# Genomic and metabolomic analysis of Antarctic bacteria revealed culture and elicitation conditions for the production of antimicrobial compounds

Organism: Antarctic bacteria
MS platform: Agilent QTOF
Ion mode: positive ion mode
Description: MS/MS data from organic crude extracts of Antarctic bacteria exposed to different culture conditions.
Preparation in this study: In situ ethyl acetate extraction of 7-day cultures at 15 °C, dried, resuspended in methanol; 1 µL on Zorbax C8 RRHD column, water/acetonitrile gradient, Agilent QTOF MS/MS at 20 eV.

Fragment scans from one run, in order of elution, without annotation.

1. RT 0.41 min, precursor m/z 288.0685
174.0120 999
175.0153 142
255.1007 112
246.0744 69
247.0375 60
197.0368 58
244.1180 35
272.0585 35

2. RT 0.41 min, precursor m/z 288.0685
174.0115 999
175.0105 162
259.0874 65
258.0659 37
271.1125 37
213.0389 36
138.0652 36
136.0797 34
187.0565 30
217.0425 29
72.0168 27
255.1006 26
172.0095 25
173.0411 24

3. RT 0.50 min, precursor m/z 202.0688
185.0653 999
147.0982 833
162.1263 671
147.0571 609
159.0879 495
95.0232 490
70.0659 472
51.9388 453
160.1070 405
175.1141 380
136.0663 355
161.0659 316
136.0177 301
104.0040 294
149.0678 291
156.0852 188
100.0347 176
159.1074 144
102.9468 141
202.0662 130
176.1027 126

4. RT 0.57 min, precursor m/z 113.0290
70.9805 999
54.0192 376
80.0340 180
53.0253 149
58.9795 136
59.9822 131
84.9801 114
68.9659 110
55.0253 108
86.9879 108
61.9911 95
52.0164 94
66.0207 90
84.9965 81
68.0347 81
59.0147 78
55.9204 68
74.9147 55
79.0267 48
58.0188 45
51.0071 40

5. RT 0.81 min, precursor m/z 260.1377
242.1016 999
227.0793 380
226.0687 177
243.1012 141
230.1007 114
228.0816 95
243.0810 65
231.0990 46
132.0227 41
138.0291 40
159.0396 36
231.1107 35
123.0540 34
187.0619 34
200.0903 33
245.1040 33
70.0448 30
244.1032 30
176.0546 27
151.0576 27
189.1130 26
193.0779 25
206.1005 24
197.0735 23
78.0143 23
130.0589 22
241.0930 21
157.0540 20

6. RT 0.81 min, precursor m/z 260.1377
226.0711 999
227.0765 346
130.0358 179
159.0387 175
160.0475 143
228.0779 131
212.0538 105
198.0730 103
144.0531 91
94.0409 86
186.0489 84
51.0011 79
93.0311 72
211.0493 70
183.0548 69
174.0631 67
131.0471 67
148.0474 61
83.0471 60
171.0609 59
117.0295 58
116.0245 57
138.0288 57
158.0308 56
108.0152 54
173.0420 49
53.0173 47
132.0488 47

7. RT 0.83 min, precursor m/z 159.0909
131.0334 999
146.0308 346
132.0523 245
60.0582 237
157.0549 173
105.0448 168
117.0294 161
116.0381 143
104.0201 132
57.0116 131
61.0037 126
77.0136 120
143.0305 116
79.0353 114
108.0224 96
120.0594 92
133.0277 91
106.0394 91
66.0231 90
118.0362 83
91.0295 77
102.9763 74
144.0438 71
119.0344 69
134.0712 68
78.0083 67
93.0331 66
103.0102 47

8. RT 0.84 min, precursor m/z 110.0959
54.0155 999
53.0172 994
77.0146 816
51.0011 719
68.0267 469
80.0265 410
67.0197 332
67.0293 328
52.9905 320
108.0510 307
75.9965 231
56.9572 221
95.0086 201
93.0332 170
81.0332 167
51.9168 122
52.0128 119
94.0398 103
65.0148 100
69.0233 23

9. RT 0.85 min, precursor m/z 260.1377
242.0994 999
227.0782 414
243.1040 187
230.0967 136
132.0182 124
87.9947 113
221.0710 95
123.0682 90
243.0850 84
135.0285 82
134.0359 72
169.1062 64
205.0486 63
231.1016 62
141.0751 61
84.0177 59
186.9967 59
197.0984 59
226.0701 57
228.0844 57
214.1035 55
225.0754 55
125.0412 54
245.1318 48
204.0407 47
91.0300 46
134.0132 46
162.0103 45

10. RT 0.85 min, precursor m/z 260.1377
226.0699 999
227.0767 478
132.0535 191
212.0478 167
184.0560 160
91.0326 134
185.0423 131
202.0390 129
134.0307 122
149.0570 119
198.0730 119
200.0864 115
241.0969 114
93.0330 113
131.0479 112
148.0476 110
159.0467 103
197.0687 103
85.0159 101
173.0755 100
203.0967 92
83.9865 91
116.0222 87
174.0679 84
77.0198 84
118.0409 83
172.0646 82
183.0603 82

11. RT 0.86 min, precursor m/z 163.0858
123.0650 999
135.0646 881
122.0572 781
68.0280 516
136.0737 494
120.0537 420
91.0272 370
93.0078 363
95.0592 302
133.0489 301
121.0621 299
54.9975 279
135.0374 271
147.0446 253
93.0294 251
69.0228 233
124.0449 227
121.9957 215
119.0446 211
66.0120 206
96.0268 201
95.0352 192
132.0406 176
56.0269 173
103.0526 166
81.0201 165
147.0603 164
110.0303 153

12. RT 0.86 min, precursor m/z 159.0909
92.0227 999
116.0181 903
61.0085 767
144.0447 534
132.0515 529
133.0465 521
105.0283 429
117.0286 394
72.0200 349
103.9967 343
147.0402 342
105.0517 315
134.0715 312
77.1071 299
75.9935 271
57.0119 243
80.0218 191
132.0184 183
86.0744 137

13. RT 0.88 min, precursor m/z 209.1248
169.0664 999
152.0034 854
167.0224 635
179.9747 612
120.9970 503
94.0376 499
125.0445 468
139.0087 457
141.0711 410
181.0363 397
192.0735 355
175.0531 345
181.0578 283
53.0183 283
150.9474 236
164.0761 217
122.0835 213
134.0673 119

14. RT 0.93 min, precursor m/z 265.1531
247.1152 999
189.0751 558
248.1202 445
219.1218 353
249.1306 251
152.0298 226
194.0453 205
161.0810 195
193.1027 182
83.0412 174
205.1077 167
139.0574 146
231.1173 146
115.0257 143
110.0305 135
122.0433 132
124.0458 126
136.0323 114
191.0830 113
190.0780 106
170.0504 100
247.0655 97
150.0232 91
135.0637 90
234.0638 90
207.0804 87
220.0844 78
224.0542 75

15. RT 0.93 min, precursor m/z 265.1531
161.0807 999
189.0717 467
135.0652 410
91.0266 204
175.1044 197
161.0427 197
164.0649 196
162.0529 183
110.0437 177
162.0879 164
79.0332 155
107.0380 147
179.0192 146
108.0399 143
82.0295 138
234.0650 135
80.0303 133
171.0652 131
160.0668 131
148.0352 130
123.0560 127
119.0317 124
109.9654 121
150.0452 120
173.0442 118
198.0733 117
148.0686 117
196.0491 115

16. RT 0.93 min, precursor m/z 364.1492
226.0695 999
267.0975 568
319.0988 408
292.0909 318
227.0731 175
251.0616 171
110.0358 107
129.0419 100
323.1186 98
265.0879 98
320.0977 94
124.0431 89
252.0813 85
268.0985 85
322.1084 81
290.0723 73
222.0755 73
97.0385 70
293.0921 69
121.0401 69
60.9628 64
305.0931 60
141.0311 54
249.0567 53
208.0527 52
276.0943 52
239.0948 52
346.1132 52

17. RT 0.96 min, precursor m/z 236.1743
121.0499 999
86.0728 408
109.0514 402
92.0264 355
69.0475 266
108.0432 237
122.0576 180
94.0373 177
93.0347 174
60.0233 152
81.0327 137
135.0673 135
80.0246 132
167.0318 129
53.0203 119
82.0396 117
136.0748 97
130.0381 90
65.0179 87
149.0755 85
169.0453 81
177.1069 79
84.0583 79
83.0255 73
87.0776 68
71.0232 54
67.0089 47
134.0521 45

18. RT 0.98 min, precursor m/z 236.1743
121.0502 999
109.0495 755
109.0271 462
134.0342 406
92.0280 385
122.0695 337
167.0334 336
140.0253 330
93.0342 325
70.0447 285
122.0527 280
55.0364 237
108.0404 226
60.0236 213
161.0409 208
67.0033 197
168.0340 192
110.0545 191
86.0746 180
169.0376 170
146.0548 168
94.0421 152
110.0363 145
86.0359 141
147.0613 132
151.0618 128
224.0685 128
188.0503 126

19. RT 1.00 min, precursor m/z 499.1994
333.0639 999
139.0570 682
204.0453 562
409.0249 500
310.0568 498
267.0932 485
373.1488 455
443.0999 394
305.0716 368
274.0319 362
379.1017 243
482.1550 178

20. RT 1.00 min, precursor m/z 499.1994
161.0403 999
232.0690 925
139.0585 838
271.0855 655
397.0926 611
333.1198 506
334.0593 479
333.0566 477
372.0718 426
234.1405 423
379.1088 410
189.0720 399
274.0196 344
118.0581 340
318.1404 294
332.0459 286
483.1938 256
309.9337 246
170.0212 244
154.0564 233

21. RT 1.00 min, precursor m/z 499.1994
139.0586 999
369.1107 634
333.0661 369
267.1007 246
196.0639 186
118.0610 168
481.1703 158
379.1000 138
332.0558 135
423.1584 134
270.9659 130
190.9333 123
352.0890 119
335.0570 117
195.0293 115
221.0457 108
334.0820 106
284.0940 106
425.1024 99
96.0325 99
315.0494 98
335.1072 96
255.0313 93
249.0898 88
370.1323 88
197.0765 83
122.0307 82
371.1188 75

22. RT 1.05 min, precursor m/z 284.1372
267.1344 999
268.1385 331
237.1249 297
209.1279 267
249.1222 257
266.1574 224
221.1292 185
240.1108 144
212.1104 130
221.1478 118
164.1263 93
254.1205 89
128.1292 88
168.0807 85
141.0747 79
193.0890 75
248.1104 70
266.1256 63
239.1181 61
269.1583 59
124.0578 59
249.0147 41
224.1296 41
206.1053 38
115.0925 37
268.0242 29

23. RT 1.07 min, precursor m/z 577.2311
139.0688 999
447.1602 504
333.0721 428
267.1149 414
96.0399 214
475.1536 198
196.0794 197
122.0428 115
268.1224 94
457.1371 91
332.0613 89
449.1523 89
448.1620 88
362.0710 76
334.0737 75
559.2065 72
197.0778 64
503.1422 61
203.0104 57
68.0343 55
205.0103 54
431.1258 53
219.0833 50
430.1178 48
346.0981 45
476.1491 42
171.0402 41
301.1058 40

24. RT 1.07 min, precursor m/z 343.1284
238.0877 999
328.1109 720
227.0011 572
269.0334 538
237.1342 526
325.0941 438
192.0863 435
256.1409 421
166.0656 379
328.1652 353
327.1549 352
239.0907 341
229.0306 323
192.1286 272
233.0724 270
208.0762 203
326.1396 196
299.1251 176
168.0538 157
200.0742 132

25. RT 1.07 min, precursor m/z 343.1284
256.1345 999
213.0527 931
325.0970 776
217.1135 762
178.0496 716
311.1172 648
208.0417 612
174.9884 611
239.0954 610
271.1130 584
299.0989 537
153.0561 521
240.0611 470
237.1375 444
208.1139 420
141.0328 403
234.1494 309
240.0960 294
241.0531 278
257.1122 246
154.0026 244
258.0204 231
325.1502 227
313.1050 225
219.0882 208
243.1552 198
290.1389 166
138.0409 155

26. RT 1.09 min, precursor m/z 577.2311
577.2231 999
196.0702 17
155.0699 17
245.1486 15
363.1684 12
254.1533 11
236.0052 10
238.1249 9
431.1656 9
332.0628 9
160.0209 9
140.0491 8
239.1389 8
559.2512 7
475.1645 6
175.9901 6
95.0322 6
446.9951 6
430.1233 6

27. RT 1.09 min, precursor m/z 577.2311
139.0684 999
447.1582 681
332.0701 535
267.1124 502
333.0729 502
196.0799 421
334.0725 421
559.2167 395
203.0184 320
334.0846 308
475.1439 278
97.0414 244
335.0639 224
317.0883 217
503.1427 202
448.1702 182
239.9949 181
166.0555 177
430.1180 175
530.1959 169
141.0954 167
175.9899 166
268.1262 156
303.0978 149
295.0792 136
221.1147 134
301.0364 128
345.0891 125

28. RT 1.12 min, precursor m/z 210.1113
195.0760 999
70.0526 280
150.0733 254
95.0453 196
164.0885 166
192.0828 149
164.9997 111
183.1300 96
151.1031 94
152.0895 74
193.0636 67
84.0696 66
71.0716 63
151.0839 55
138.1160 53
184.0617 53
136.0989 52
69.0593 48
194.1007 43
135.0622 43
139.1173 42
121.0732 40
155.0721 40
86.0884 39
115.0368 33
170.0418 32
132.0486 32
144.0244 31

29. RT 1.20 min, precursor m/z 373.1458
269.0893 999
213.0634 602
183.0522 192
270.0926 96
214.0640 71
127.0274 49
271.0995 32
282.1294 23
257.0886 22
128.0245 21

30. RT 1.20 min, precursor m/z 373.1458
213.0640 999
109.0027 871
57.0233 812
133.0353 794
107.0735 787
173.1005 753
97.0021 714
101.0506 651
146.0461 602
146.0717 598
303.1699 568
117.0003 517
174.0427 492
269.0865 489
96.9644 476
76.9920 459
200.0556 433
216.1277 423
124.9817 405
174.0831 382
373.1403 356
242.0759 337
174.0983 330
265.0890 285
314.1948 283
106.0642 268
338.0816 239
302.1102 214

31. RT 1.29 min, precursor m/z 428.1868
238.0686 999
152.0351 408
213.0354 307
144.0484 188
356.0324 166
62.0336 145
174.0140 117
88.0110 114
299.0658 107
198.0381 106
249.0622 106
108.9914 104
239.0483 99
70.0008 85
325.1026 81
195.0243 79
216.9752 76
114.0312 76
239.0677 72
223.9887 68
324.0995 67
65.0103 64
245.0499 62
291.0710 61
411.9594 57
308.1027 55
107.0147 45
253.1154 45

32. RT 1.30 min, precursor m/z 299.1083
213.0375 999
195.0294 349
167.0824 249
214.0484 172
158.9676 162
127.0048 144
125.0518 102
212.0650 99
272.1550 79
156.0471 76
62.0343 67
195.1509 59
196.0337 57
254.1010 56
171.0206 54
232.0952 51
122.0361 50
148.0032 48
130.0310 40
259.0639 40
153.0128 39
272.0634 37
240.0677 28
283.0783 28
269.0845 27
218.0509 24
112.0460 20

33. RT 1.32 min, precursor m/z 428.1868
238.0526 999
299.0591 684
324.0900 514
152.0133 510
195.0081 451
166.0659 261
239.0692 237
179.0773 176
155.0250 170
301.0633 166
412.1476 165
325.0837 160
367.0810 160
316.0704 149
299.1076 143
369.0984 142
295.0951 141
153.0114 127
158.8752 127
326.0927 122
410.1727 113
240.1133 113
399.1229 103
272.0504 102
399.0884 98
374.1839 93
216.0556 91
264.0508 91

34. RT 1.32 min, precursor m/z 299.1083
283.0505 999
255.0118 641
283.0889 641
217.0343 601
240.0985 533
195.0112 431
213.0196 429
214.0043 419
238.0663 398
229.0489 353
190.0280 349
137.9976 326
112.0240 319
255.1597 303
130.0312 264
282.0546 263
268.0613 247
108.9767 189
72.0370 177
254.0659 150
281.1143 142
229.0667 112
198.0565 97
273.0592 59

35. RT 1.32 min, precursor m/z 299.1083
189.0218 999
134.0061 793
72.8926 697
115.0062 671
86.0495 598
213.0504 565
120.0319 487
118.0222 470
197.0317 470
167.0155 447
183.0368 446
228.0145 430
144.9919 381
78.0030 375
123.0401 375
124.0237 372
203.9751 368
142.0169 366
83.9957 341
141.0154 331
130.0121 329
256.0430 317
250.0599 305
107.9914 276
182.0369 275
169.0266 274
72.0371 269
92.0000 246

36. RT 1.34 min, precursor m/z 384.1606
299.0573 999
213.0192 191
194.0266 147
195.0086 136
300.0598 111
280.0597 85
196.0122 51

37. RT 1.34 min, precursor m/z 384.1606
86.0136 999
87.0163 360
195.0058 305
367.0980 299
201.0698 275
126.0452 251
126.9834 239
86.0483 234
121.0185 210
160.0186 204
220.9313 182
299.0826 181
129.9971 155
132.0146 146
282.9954 146
196.0146 145
188.0487 127
300.0514 126
194.0223 123
217.0828 114
144.0239 108
68.9915 97
146.0304 95
280.0510 94
221.0702 81
250.0480 72
132.0355 70
324.0798 68

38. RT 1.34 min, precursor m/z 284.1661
130.0144 999
266.1123 490
170.0039 289
267.0538 284
259.0829 213
225.0157 137
118.0129 121
93.0909 108
269.0368 106
131.0169 101
209.0594 97
267.1203 96
132.0236 80
231.0525 75
130.8580 60
267.0885 58

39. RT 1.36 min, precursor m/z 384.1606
299.0789 999
194.0403 847
367.1036 658
355.0993 592
280.0820 563
115.0404 468
317.0555 348
300.0789 291
195.0366 270
345.0284 176
381.9195 140

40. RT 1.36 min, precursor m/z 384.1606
299.0775 999
213.0405 365
195.0287 230
280.0817 188
300.0914 137
194.0404 129
214.0467 119
196.0312 79
281.0889 70
312.1005 55
178.0540 51
197.0379 46
60.0215 39
306.0996 35
95.0529 33
327.1306 29
324.1005 29
269.0631 26
275.0518 20

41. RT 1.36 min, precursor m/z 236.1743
177.1052 999
178.1081 538
101.0334 526
123.0079 279
208.1001 247
208.0510 231
219.0722 224
221.0827 211
97.0396 211
204.1023 208
192.1043 193
163.0988 165
143.0066 152
154.0176 150
205.1397 144
110.0546 135
219.0098 126
69.0056 99
181.0857 91
194.1366 75
193.0940 59
138.0734 55
102.8695 51
111.0506 50
210.0765 50
220.0653 44

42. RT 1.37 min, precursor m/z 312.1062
132.0144 999
115.0078 691
198.0248 684
150.0240 577
96.9995 549
120.0146 533
172.0383 490
61.0052 338
243.0752 314
234.0391 293
54.9937 285
188.0390 255
116.0183 252
136.0489 249
210.1160 243
235.0449 241
84.9998 231
216.0283 204
167.0281 191
137.0387 189
59.0261 180
144.0142 177
57.0116 173
137.0632 171
146.0307 168
148.0099 167
230.0406 154
188.0989 131

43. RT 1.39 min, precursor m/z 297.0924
195.0090 999
213.0213 429
280.0498 296
236.0312 267
270.1045 265
283.1064 262
181.1234 254
214.0464 247
211.0134 235
176.0081 222
177.0189 197
279.0617 195
138.0050 169
169.0311 159
270.0520 87
211.0481 59
215.0033 36

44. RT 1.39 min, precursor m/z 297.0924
213.0197 999
122.0065 920
195.0191 830
124.9655 812
188.0827 800
195.0058 774
153.0131 739
212.0084 721
280.0725 716
152.9854 671
182.0933 604
209.0127 553
221.1128 549
118.9994 528
203.0916 513
235.0070 497
146.0102 488
211.0067 437
153.0596 428
170.0226 425
68.9912 418
181.0274 416
202.0434 408
91.0056 375
227.0440 344
156.0072 311
207.0623 299
281.0510 286

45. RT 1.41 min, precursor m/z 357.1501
59.0291 999
284.0944 922
152.0336 825
167.0469 780
90.9445 768
139.1088 690
191.0715 599
133.0554 536
187.1060 529
270.0522 507
151.1024 473
83.0684 461
84.9320 435
214.0592 422
239.0876 397
253.0807 338
230.0776 325
222.0863 309
181.1229 282
238.0880 280
214.0838 273
199.1070 268
169.0591 251
68.0323 238
213.0496 215
279.1612 205
69.0162 202
300.0821 130

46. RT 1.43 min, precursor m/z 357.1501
253.0490 999
213.0167 842
254.0493 261
299.0540 261
214.0221 243
167.0173 123
343.1283 74
149.0061 70
261.0802 63
231.0551 59
168.0223 54
300.0995 40
300.0583 39
126.9853 38
269.0069 38
62.9415 37
194.0577 33
195.0111 31
284.9733 29
339.0927 27
255.0690 23
244.0805 23
354.9377 23
216.0243 21
108.9777 20

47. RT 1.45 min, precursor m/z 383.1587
213.0221 999
203.0597 431
224.0697 416
367.1127 400
366.0788 205
366.1179 142
267.0773 126

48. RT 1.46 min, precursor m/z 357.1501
213.0200 999
253.0500 480
83.9956 380
254.0567 297
136.0203 281
167.0147 229
152.0161 204
299.0474 186
119.0377 183
211.9694 176
170.0043 157
86.9970 156
294.0156 155
332.1027 150
321.0865 142
202.9748 130
108.0267 125
167.0619 115
340.0921 102
172.0250 102
215.0242 100
200.0706 98
86.9427 95
110.0123 95
317.9575 86
115.9941 77
135.0647 77
225.9590 73

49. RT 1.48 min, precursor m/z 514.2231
238.0593 999
195.0154 523
152.0238 501
324.0970 362
299.0623 301
213.0252 229
239.0582 140
68.9937 116
153.0300 96
281.0542 95
325.0943 92
69.9897 89
410.1451 80
126.9891 79
182.0666 68
123.0323 65
369.1234 51
385.0997 50
326.1004 49
108.9844 47
240.0399 47
411.1279 45
196.0146 41
136.0301 41
337.1434 38
261.0710 37
373.0881 37
291.0959 36

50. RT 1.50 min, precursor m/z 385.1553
299.0683 999
213.0309 937
281.0584 827
195.0204 701
282.0575 203
300.0684 105
214.0374 66
126.9977 53
283.0571 32
196.0211 31
108.9856 24
301.0746 24

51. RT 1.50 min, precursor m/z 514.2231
140.0236 999
454.0864 496
324.1019 487
273.1008 355
328.1243 352
288.0725 295
498.1642 294
364.1673 280
412.1278 257
107.9217 204
385.1226 193
511.3252 159
299.0809 132
411.7562 69
